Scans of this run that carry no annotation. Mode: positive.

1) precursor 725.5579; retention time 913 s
m_z: [148.998, 195.066, 237.108, 363.261, 364.287, 467.257, 495.259, 552.341, 597.479, 647.430, 665.561, 667.555, 685.432, 686.442, 687.438, 723.557]
I: [8, 5, 4, 7, 6, 4, 8, 4, 8, 5, 5, 5, 100, 60, 9, 7]

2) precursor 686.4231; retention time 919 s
m_z: [197.074, 209.076, 269.137, 353.183, 479.269, 683.567]
I: [100, 88, 81, 69, 72, 75]

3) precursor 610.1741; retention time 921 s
m_z: [147.069, 149.043, 167.056, 221.082, 239.093, 240.090, 267.009, 268.979, 281.053, 282.052, 285.006, 286.010, 287.005, 299.063, 300.061, 301.061, 326.970, 344.976, 355.071, 356.066, 357.073, 400.988, 415.036, 418.988, 419.989, 420.988, 607.444, 607.539]
I: [9, 10, 23, 26, 60, 10, 5, 5, 15, 7, 45, 20, 8, 36, 17, 11, 5, 12, 100, 19, 15, 13, 6, 10, 8, 5, 5, 6]

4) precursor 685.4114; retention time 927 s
m_z: [209.113, 379.298, 401.261, 402.267, 403.208, 403.281, 683.516]
I: [11, 10, 100, 34, 13, 34, 91]

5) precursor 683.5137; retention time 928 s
m_z: [107.969, 256.090, 401.268, 402.277, 403.289, 404.278, 623.501, 683.522]
I: [7, 8, 78, 14, 25, 6, 12, 100]

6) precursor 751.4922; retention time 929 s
m_z: [125.020, 401.222, 401.265, 402.271, 403.282, 683.401, 683.449, 683.521, 684.521, 685.524, 709.398]
I: [4, 7, 53, 19, 12, 5, 5, 100, 55, 11, 5]

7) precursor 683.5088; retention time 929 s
m_z: [125.019, 401.265, 402.269, 403.280]
I: [4, 100, 23, 16]

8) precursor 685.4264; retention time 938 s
m_z: [123.041, 181.091, 239.129, 401.268, 429.294, 551.326, 683.533, 685.433]
I: [1, 1, 1, 3, 1, 1, 3, 100]

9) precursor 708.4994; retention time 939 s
m_z: [383.142, 439.203, 440.202, 495.265, 496.267, 497.267, 551.328, 552.332, 553.333, 607.390, 608.394, 609.398, 663.452, 664.458, 665.463]
I: [5, 21, 7, 97, 30, 5, 100, 45, 5, 80, 36, 7, 58, 29, 5]

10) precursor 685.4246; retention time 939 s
m_z: [401.262, 683.522, 685.435]
I: [1, 1, 100]

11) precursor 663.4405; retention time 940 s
m_z: [383.136, 384.116, 384.153, 439.202, 440.207, 495.264, 496.269, 497.274, 551.327, 552.328, 607.389, 608.397, 663.448]
I: [10, 4, 5, 43, 7, 100, 29, 8, 46, 15, 31, 13, 11]

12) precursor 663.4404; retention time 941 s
m_z: [383.142, 439.205, 440.209, 495.266, 496.269, 497.268, 551.327, 552.331, 607.390, 608.391, 663.445]
I: [10, 42, 9, 100, 32, 6, 62, 19, 23, 16, 11]

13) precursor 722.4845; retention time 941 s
m_z: [439.205, 440.205, 495.266, 496.267, 551.330, 552.335, 607.392, 608.391, 663.454, 664.452, 685.437]
I: [5, 4, 32, 15, 46, 12, 23, 10, 9, 7, 100]

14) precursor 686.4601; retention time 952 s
m_z: [685.242, 685.433, 685.577, 686.436]
I: [1, 100, 1, 47]

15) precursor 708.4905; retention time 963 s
m_z: [439.204, 495.264, 496.267, 497.274, 551.328, 552.329, 553.339, 607.390, 608.392, 663.456, 664.453, 665.467]
I: [20, 100, 31, 10, 85, 33, 6, 57, 27, 36, 16, 8]

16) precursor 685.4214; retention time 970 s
m_z: [156.986, 191.075, 195.096]
I: [71, 73, 100]

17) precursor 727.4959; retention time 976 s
m_z: [377.267, 378.268, 659.521, 660.521, 685.435, 686.436, 687.440]
I: [20, 8, 36, 10, 100, 47, 12]

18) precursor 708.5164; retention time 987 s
m_z: [98.105, 134.981, 293.167, 325.167, 383.135, 391.236, 439.200, 440.199, 495.263, 496.268, 497.271, 551.225, 551.326, 552.330, 552.382, 553.320, 607.391, 608.397, 609.404, 663.451, 664.454, 665.456]
I: [5, 7, 5, 5, 7, 6, 21, 9, 100, 45, 5, 9, 90, 31, 5, 10, 73, 50, 10, 46, 23, 5]

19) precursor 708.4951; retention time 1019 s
m_z: [237.114, 422.953, 439.201, 451.221, 495.263, 496.267, 497.280, 551.332, 552.329, 553.323, 595.486, 607.393, 608.398, 609.392, 663.453, 664.453, 665.465, 706.451]
I: [6, 5, 17, 4, 100, 25, 11, 88, 35, 4, 5, 56, 23, 8, 30, 18, 5, 5]

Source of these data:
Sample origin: Homo sapiens and Solanum lycopersicum mixture
MS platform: maXis
Study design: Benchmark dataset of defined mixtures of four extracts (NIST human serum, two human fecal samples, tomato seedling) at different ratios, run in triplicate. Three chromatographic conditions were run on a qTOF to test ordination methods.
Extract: 70/30 methanol/water, SPE Oasis HLB
Serum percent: 20
Material: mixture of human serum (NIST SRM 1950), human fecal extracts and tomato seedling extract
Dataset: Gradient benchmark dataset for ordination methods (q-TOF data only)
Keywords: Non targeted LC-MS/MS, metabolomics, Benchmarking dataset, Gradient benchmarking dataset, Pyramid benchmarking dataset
